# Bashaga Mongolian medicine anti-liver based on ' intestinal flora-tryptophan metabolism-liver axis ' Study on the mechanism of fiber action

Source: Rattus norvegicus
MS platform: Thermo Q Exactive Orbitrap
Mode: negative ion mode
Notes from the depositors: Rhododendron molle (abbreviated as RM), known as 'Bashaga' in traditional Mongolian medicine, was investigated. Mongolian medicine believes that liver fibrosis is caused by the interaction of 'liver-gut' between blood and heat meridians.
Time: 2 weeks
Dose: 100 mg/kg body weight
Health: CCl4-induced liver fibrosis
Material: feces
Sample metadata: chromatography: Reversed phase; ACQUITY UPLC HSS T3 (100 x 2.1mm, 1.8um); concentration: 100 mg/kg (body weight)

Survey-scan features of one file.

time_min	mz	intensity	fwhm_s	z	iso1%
1.73	263.0771	8.0e4	15	-	-
1.73	365.0043	8.0e4	11	-	-
1.73	305.9917	6.7e4	11	-	-
1.73	486.0310	6.1e4	17	-	-
1.73	129.0181	5.9e4	28	-	-
1.73	267.0721	5.8e4	8	-	-
1.73	398.1300	5.1e4	8	-	-
1.73	192.0869	4.7e4	19	-	-
1.77	194.9961	3.1e5	11	-	-
1.77	237.0660	2.5e5	9	-	-
1.77	549.1670	2.4e5	13	1	23
1.77	252.0180	2.2e5	19	-	-
1.77	569.1483	1.9e5	11	-	-
1.77	274.1044	1.8e5	13	-	-
1.77	307.0717	1.7e5	13	-	-
1.77	211.0275	1.5e5	17	-	-
1.77	428.1404	1.5e5	13	-	-
1.77	333.1302	1.4e5	11	-	-
1.77	379.1356	1.4e5	11	-	-
1.77	253.1191	1.3e5	13	-	-
1.77	224.0228	1.3e5	21	-	-
1.77	193.0167	1.1e5	11	-	-
1.77	357.1038	1.1e5	15	-	-
1.77	202.0713	9.6e4	15	-	-
1.77	284.0445	8.9e4	21	-	-
1.77	167.0009	8.9e4	8	-	-
1.77	233.0773	8.2e4	19	-	-
1.77	105.0180	8.1e4	23	-	-
1.77	201.0873	7.7e4	11	-	-
1.77	254.0336	7.4e4	17	-	-
1.77	225.0987	7.2e4	11	-	-
1.77	223.0818	7.1e4	9	-	-
1.77	343.9946	6.2e4	9	-	-
1.77	319.1142	5.5e4	11	-	-
1.77	199.0717	5.0e4	9	-	-
1.77	260.0885	5.0e4	15	-	-
1.77	437.1771	5.0e4	11	-	-
1.77	204.0505	4.9e4	17	-	-
1.77	239.0226	4.8e4	15	-	-
1.77	259.9628	4.7e4	11	-	-
1.77	327.0934	4.6e4	8	-	-
1.77	323.0986	4.6e4	15	-	-
1.77	207.0073	4.6e4	17	-	-
1.77	459.1358	4.3e4	13	-	-
1.77	238.0387	3.4e4	28	-	-
1.77	382.1352	3.4e4	13	-	-
1.77	234.0072	3.3e4	23	-	-
1.77	267.0178	3.1e4	17	-	-
1.80	223.1082	4.3e5	15	1	13
1.80	173.0922	3.6e5	11	-	-
1.80	220.0392	2.8e5	9	-	-
1.80	311.0983	2.6e5	11	-	-
1.80	335.0917	2.5e5	11	-	-
1.80	445.1309	2.4e5	13	-	-
1.80	283.1032	2.3e5	11	-	-
1.80	503.1617	1.9e5	13	1	20
1.80	235.0454	1.7e5	11	-	-
1.80	310.0134	1.6e5	6	-	-
1.80	519.1562	1.5e5	13	-	-
1.80	253.0927	1.5e5	11	-	-
1.80	145.0971	1.5e5	9	-	-
1.80	374.0937	1.5e5	13	-	-
1.80	182.0562	1.4e5	11	-	-
1.80	247.0932	1.4e5	11	-	-
1.80	305.1352	1.3e5	13	-	-
1.80	285.0219	1.3e5	9	-	-
1.80	566.1567	1.2e5	13	-	-
1.80	318.1303	1.1e5	13	-	-
1.80	174.0762	1.1e5	11	-	-
1.80	299.0981	1.1e5	11	-	-
1.80	473.1509	1.1e5	11	-	-
1.80	244.0935	1.0e5	9	-	-
1.80	301.1039	9.8e4	9	-	-
1.80	168.0768	9.0e4	9	-	-
1.80	230.0777	9.0e4	13	-	-
1.80	486.1573	9.0e4	11	-	-
1.80	281.0876	8.7e4	17	-	-
1.80	296.0731	8.3e4	9	-	-
1.80	337.0781	7.7e4	11	-	-
1.80	232.0393	7.5e4	6	-	-
1.80	268.0496	7.4e4	15	-	-
1.80	266.0629	7.0e4	6	-	-
1.80	665.2137	7.0e4	13	-	-
1.80	301.9841	6.4e4	13	-	-
1.80	216.0983	6.0e4	11	-	-
1.80	291.9885	5.8e4	25	-	-
1.80	327.1304	5.4e4	9	-	-
1.80	266.0338	5.4e4	13	-	-
1.80	302.9922	5.4e4	11	-	-
1.80	253.0021	5.3e4	15	-	-
1.80	218.0663	5.2e4	15	-	-
1.80	262.0565	5.1e4	13	-	-
1.80	367.0234	4.9e4	13	-	-
1.80	462.1730	4.7e4	11	-	-
1.80	317.0082	4.7e4	9	-	-
1.80	250.0388	4.5e4	9	-	-
1.80	289.1040	4.5e4	9	-	-
1.80	174.0398	4.2e4	15	-	-
1.80	278.0450	4.1e4	9	-	-
1.80	621.0967	4.1e4	11	-	-
